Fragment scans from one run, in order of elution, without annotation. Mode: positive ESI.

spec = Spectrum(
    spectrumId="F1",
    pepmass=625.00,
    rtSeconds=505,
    masses=[311.128, 207.066, 305.110, 599.263, 131.049, 326.175, 619.181, 98.060, 265.108, 165.115],
    heights=[1.000, 0.726, 0.718, 0.583, 0.571, 0.551, 0.504, 0.486, 0.481, 0.463]
)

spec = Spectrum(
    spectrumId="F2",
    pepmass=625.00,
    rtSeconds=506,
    masses=[326.175, 131.050, 165.115, 98.060, 311.127, 305.110, 599.264, 207.066, 161.060, 619.182],
    heights=[1.000, 0.974, 0.840, 0.832, 0.778, 0.545, 0.474, 0.445, 0.372, 0.342]
)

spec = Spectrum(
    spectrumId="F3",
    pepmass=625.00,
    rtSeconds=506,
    masses=[326.175, 131.049, 98.060, 165.115, 311.127, 161.060, 103.055, 305.110, 599.265, 150.092],
    heights=[1.000, 0.943, 0.792, 0.784, 0.436, 0.350, 0.307, 0.306, 0.260, 0.250]
)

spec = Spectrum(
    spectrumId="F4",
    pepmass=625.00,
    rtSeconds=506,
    masses=[326.175, 131.049, 165.115, 98.060, 161.060, 311.127, 103.055, 150.092, 305.109, 327.178],
    heights=[1.000, 0.885, 0.773, 0.772, 0.346, 0.324, 0.285, 0.230, 0.227, 0.206]
)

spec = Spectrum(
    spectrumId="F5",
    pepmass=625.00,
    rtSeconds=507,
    masses=[326.176, 131.050, 165.115, 98.060, 161.060, 311.127, 103.055, 150.092, 305.110, 327.179],
    heights=[1.000, 0.906, 0.785, 0.772, 0.349, 0.320, 0.287, 0.228, 0.220, 0.209]
)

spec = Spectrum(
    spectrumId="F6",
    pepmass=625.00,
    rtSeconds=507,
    masses=[326.175, 131.049, 165.115, 98.060, 311.127, 161.060, 103.055, 305.110, 150.092, 599.263],
    heights=[1.000, 0.920, 0.825, 0.811, 0.387, 0.368, 0.299, 0.267, 0.235, 0.218]
)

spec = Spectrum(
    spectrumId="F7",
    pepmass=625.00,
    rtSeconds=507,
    masses=[326.176, 131.050, 165.115, 98.060, 311.127, 305.110, 161.060, 429.189, 599.264, 103.055],
    heights=[1.000, 0.933, 0.825, 0.815, 0.541, 0.377, 0.367, 0.351, 0.328, 0.298]
)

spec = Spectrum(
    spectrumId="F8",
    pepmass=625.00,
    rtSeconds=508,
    masses=[131.049, 326.175, 311.127, 98.060, 165.115, 423.199, 305.110, 429.188, 599.263, 173.060],
    heights=[1.000, 0.989, 0.900, 0.871, 0.855, 0.826, 0.706, 0.701, 0.549, 0.472]
)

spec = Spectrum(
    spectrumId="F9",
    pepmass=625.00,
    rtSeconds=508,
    masses=[423.199, 311.127, 305.110, 429.189, 203.107, 599.263, 131.049, 326.176, 165.115, 98.061],
    heights=[1.000, 0.582, 0.409, 0.389, 0.379, 0.345, 0.308, 0.307, 0.279, 0.271]
)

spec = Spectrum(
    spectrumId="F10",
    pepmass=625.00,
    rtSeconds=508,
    masses=[423.199, 203.107, 311.127, 305.110, 424.202, 599.264, 175.112, 276.102, 621.417, 429.189],
    heights=[1.000, 0.358, 0.350, 0.266, 0.216, 0.209, 0.194, 0.182, 0.175, 0.172]
)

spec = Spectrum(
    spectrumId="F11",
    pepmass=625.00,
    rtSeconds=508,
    masses=[423.199, 203.107, 276.102, 311.127, 424.202, 305.109, 175.112, 621.418, 599.263, 201.047],
    heights=[1.000, 0.343, 0.260, 0.248, 0.204, 0.183, 0.172, 0.151, 0.148, 0.106]
)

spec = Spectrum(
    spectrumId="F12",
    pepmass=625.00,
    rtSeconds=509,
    masses=[423.199, 276.102, 203.107, 311.127, 424.202, 175.112, 621.418, 305.110, 599.263, 201.047],
    heights=[1.000, 0.351, 0.328, 0.223, 0.202, 0.160, 0.156, 0.155, 0.134, 0.094]
)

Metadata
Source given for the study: cover crops
Setting: hydroponic
Method: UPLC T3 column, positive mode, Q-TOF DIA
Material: root exudate
Dataset: CoverCrop RootExudates LCMS/MS DIA
